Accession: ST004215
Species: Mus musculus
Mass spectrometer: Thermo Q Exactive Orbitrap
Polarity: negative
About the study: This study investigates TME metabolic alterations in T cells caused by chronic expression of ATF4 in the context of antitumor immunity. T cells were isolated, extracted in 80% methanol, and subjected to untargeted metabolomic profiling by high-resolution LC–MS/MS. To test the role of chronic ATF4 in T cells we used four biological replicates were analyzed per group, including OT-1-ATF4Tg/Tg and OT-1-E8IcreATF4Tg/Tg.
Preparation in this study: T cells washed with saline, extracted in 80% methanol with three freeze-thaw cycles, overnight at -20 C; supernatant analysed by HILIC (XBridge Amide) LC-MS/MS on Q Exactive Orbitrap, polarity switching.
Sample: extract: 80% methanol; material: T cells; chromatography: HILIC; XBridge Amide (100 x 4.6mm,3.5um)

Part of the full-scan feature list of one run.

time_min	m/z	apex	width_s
9.36	275.0537	5.2e4	22
9.36	130.9572	4.6e4	36
9.36	132.8678	3.8e4	29
9.36	140.9717	2.7e4	89
9.39	116.0673	8.6e4	31
9.39	166.9837	4.3e4	34
9.39	101.0606	3.4e4	61
9.39	260.1614	2.7e4	34
9.42	172.9578	3.8e4	49
9.44	130.0824	3.3e5	32
9.44	89.0468	1.9e5	27
9.44	130.1265	1.3e5	27
9.44	89.0341	1.2e5	7
9.44	130.1040	8.1e4	7
9.44	116.1050	4.7e4	143
9.44	141.1926	4.6e4	59
9.44	129.2095	3.7e4	29
9.44	152.0023	3.4e4	114
9.44	88.8490	3.3e4	41
9.44	89.2014	3.0e4	7
9.44	158.0611	2.9e4	27
9.44	141.0618	2.5e4	53
9.44	78.9861	2.5e4	25
9.44	129.7771	2.4e4	12
9.47	117.0556	2.3e5	8
9.47	144.0454	2.2e5	25
9.47	141.0225	5.7e4	15
9.47	124.0040	2.8e4	14
9.47	157.0699	2.7e4	17
9.47	214.1447	2.5e4	8
9.47	119.0239	2.4e4	29
9.50	130.0923	3.1e5	302
9.50	312.8228	1.3e5	211
9.50	89.0315	7.9e4	8
9.50	129.0325	5.3e4	14
9.50	129.0607	4.6e4	29
9.50	171.1390	3.9e4	46
9.50	143.0461	3.6e4	24
9.50	195.1137	3.2e4	39
9.53	181.9449	4.7e4	19
9.53	243.0984	3.4e4	174
9.53	198.1499	3.1e4	56
9.53	143.1077	2.9e4	51
9.53	173.1183	2.8e4	54
9.53	232.0827	2.4e4	29
9.56	174.0408	1.5e5	12
9.56	222.1346	1.2e5	24
9.56	119.0393	4.7e4	32
9.56	146.9819	4.3e4	20
9.56	147.0203	3.2e4	30
9.56	199.0975	2.9e4	31
9.56	145.0408	2.9e4	51
9.56	174.9924	2.7e4	34
9.56	192.0878	2.6e4	51
9.56	140.9724	2.4e4	20
9.56	185.0567	2.3e4	14
9.59	231.0622	1.1e5	10
9.59	116.0757	9.3e4	64
9.59	89.0143	7.4e4	17
9.59	267.2327	2.9e4	47
9.59	147.0788	2.6e4	15
9.59	181.0982	2.2e4	31
9.61	188.0564	1.6e5	10
9.61	347.1031	5.9e4	12
9.61	128.0314	5.4e4	14
9.61	201.0880	2.9e4	53
9.61	94.9719	2.9e4	66
9.64	261.0725	8.0e4	7
9.64	208.9344	7.4e4	10
9.64	135.0298	5.8e4	10
9.64	239.0141	3.0e4	10
9.64	112.0517	2.6e4	59
9.64	281.9778	2.4e4	10
9.64	136.9910	2.4e4	44
9.64	167.9682	2.4e4	14
9.67	61.9882	1.4e5	34
9.67	190.0155	9.9e4	20
9.67	126.9051	8.3e4	59
9.67	63.9623	7.7e4	17
9.67	205.9893	7.3e4	20
9.67	165.9711	7.3e4	14
9.67	173.0044	4.8e4	14
9.67	64.9702	4.6e4	19
9.67	116.9285	3.9e4	19
9.67	250.9814	3.1e4	15
9.67	215.0328	2.3e4	10
9.70	166.0277	1.7e5	12
9.70	168.0247	4.9e4	8
9.70	277.0262	3.1e4	7
9.70	261.0523	3.1e4	8
9.73	188.0095	5.5e4	15
9.73	320.0923	4.8e4	10
9.73	203.9834	4.1e4	14
9.73	132.0666	3.3e4	71
9.73	208.0727	3.3e4	8
9.73	295.1398	3.0e4	76
9.73	214.1448	2.7e4	8
9.76	170.0433	1.7e5	17
9.76	186.0174	1.6e5	22
9.76	212.0539	1.3e5	17
